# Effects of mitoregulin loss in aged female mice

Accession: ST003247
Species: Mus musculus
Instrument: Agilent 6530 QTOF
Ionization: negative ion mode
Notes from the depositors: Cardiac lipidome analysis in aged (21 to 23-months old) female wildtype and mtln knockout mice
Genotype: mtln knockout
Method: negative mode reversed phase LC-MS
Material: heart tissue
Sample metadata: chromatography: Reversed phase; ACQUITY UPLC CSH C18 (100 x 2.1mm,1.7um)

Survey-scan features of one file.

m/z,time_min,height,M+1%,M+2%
689.5,8.22,1.3e3,-,-
663.4,8.23,1.4e5,31,4
598.5,8.23,2.7e4,32,6
126.9,8.23,6.9e3,-,-
1279.1,8.23,8.2e2,99,-
856.6,8.24,1.4e4,47,13
1311.1,8.24,4.2e3,90,-
815.6,8.24,1.6e3,-,-
1213.6,8.24,6.3e2,81,-
764.6,8.25,3.0e3,49,-
838.6,8.25,1.3e3,48,-
1542.1,8.25,7.5e2,80,-
742.5,8.26,6.2e4,38,8
1518.1,8.26,2.7e3,108,-
1610.1,8.26,7.5e2,96,-
1586.1,8.26,5.5e2,110,-
902.5,8.28,9.8e2,53,-
774.5,8.29,7.3e5,49,11
1550.1,8.29,1.6e4,105,-
750.5,8.29,5.6e3,44,-
842.5,8.29,1.3e3,59,-
1235.8,8.29,1.1e3,67,-
804.6,8.31,1.7e4,47,12
800.6,8.31,9.1e3,49,-
868.6,8.31,2.7e3,52,18
1580.1,8.31,8.5e2,104,-
894.6,8.34,6.6e2,64,-
596.5,8.37,1.6e3,44,-
678.4,8.37,1.1e3,42,-
628.6,8.39,7.3e2,44,-
840.6,8.41,9.6e2,57,-
710.5,8.41,8.2e2,38,-
674.5,8.41,7.0e2,43,-
814.6,8.41,5.6e2,-,-
866.6,8.42,6.5e2,68,-
792.6,8.45,6.4e4,41,9
844.6,8.45,1.7e3,49,18
768.6,8.48,7.1e3,44,12
882.6,8.48,6.2e3,46,15
633.6,8.48,6.0e2,-,-
906.6,8.49,4.6e3,56,19
700.5,8.50,7.0e3,40,-
622.5,8.50,8.7e2,45,-
750.5,8.54,8.0e4,38,8
871.6,8.54,5.6e2,54,-
780.6,8.55,4.4e3,49,13
816.6,8.55,1.8e3,50,-
1509.2,8.55,5.7e2,92,-
1535.2,8.55,5.5e2,81,-
803.6,8.56,1.1e5,43,9
301.2,8.56,7.9e4,20,7
776.6,8.56,5.5e4,41,10
347.2,8.56,2.3e4,23,9
806.6,8.57,3.4e4,42,9
765.4,8.58,6.9e2,-,-
702.5,8.60,8.0e2,42,-
766.5,8.62,2.1e3,-,-
790.5,8.63,8.9e3,48,-
900.6,8.64,7.6e2,48,-
832.6,8.66,1.4e5,43,9
855.7,8.67,1.3e4,47,12
753.6,8.67,1.6e3,24,-
1620.2,8.67,7.3e2,89,-
726.5,8.68,2.6e4,40,-
779.6,8.68,2.3e3,-,-
756.6,8.68,6.3e2,-,-
829.6,8.69,2.1e4,45,12
788.6,8.69,4.0e3,50,-
595.5,8.69,6.3e2,51,-
1005.6,8.71,7.4e2,71,-
794.6,8.73,7.4e3,48,12
818.6,8.73,5.4e3,51,15
882.6,8.75,1.3e3,-,-
1185.7,8.77,8.1e2,70,-
858.6,8.79,8.7e3,49,14
728.6,8.81,2.4e3,43,-
610.5,8.83,2.5e4,36,7
627.5,8.83,2.5e3,44,10
600.5,8.83,2.1e3,35,-
678.5,8.83,8.9e2,35,-
602.5,8.83,7.8e2,-,-
692.4,8.84,1.1e4,37,8
884.6,8.86,5.5e2,-,-
800.6,8.89,1.3e3,60,-
744.6,8.92,1.6e4,39,-
764.5,8.95,5.7e2,-,-
718.5,8.96,1.2e4,39,8
653.5,8.96,2.5e3,44,12
794.6,8.96,1.9e3,46,16
636.6,8.97,1.9e4,39,8
704.5,8.97,6.8e2,47,-
875.7,8.99,1.5e3,47,-
703.4,8.99,5.8e2,-,-
817.6,9.00,2.2e4,45,10
770.6,9.01,1.9e3,49,-
825.6,9.02,7.0e2,-,-
846.6,9.06,1.5e3,49,-
688.6,9.11,7.6e2,51,-
828.6,9.12,3.4e3,53,-
802.6,9.13,6.7e4,45,11
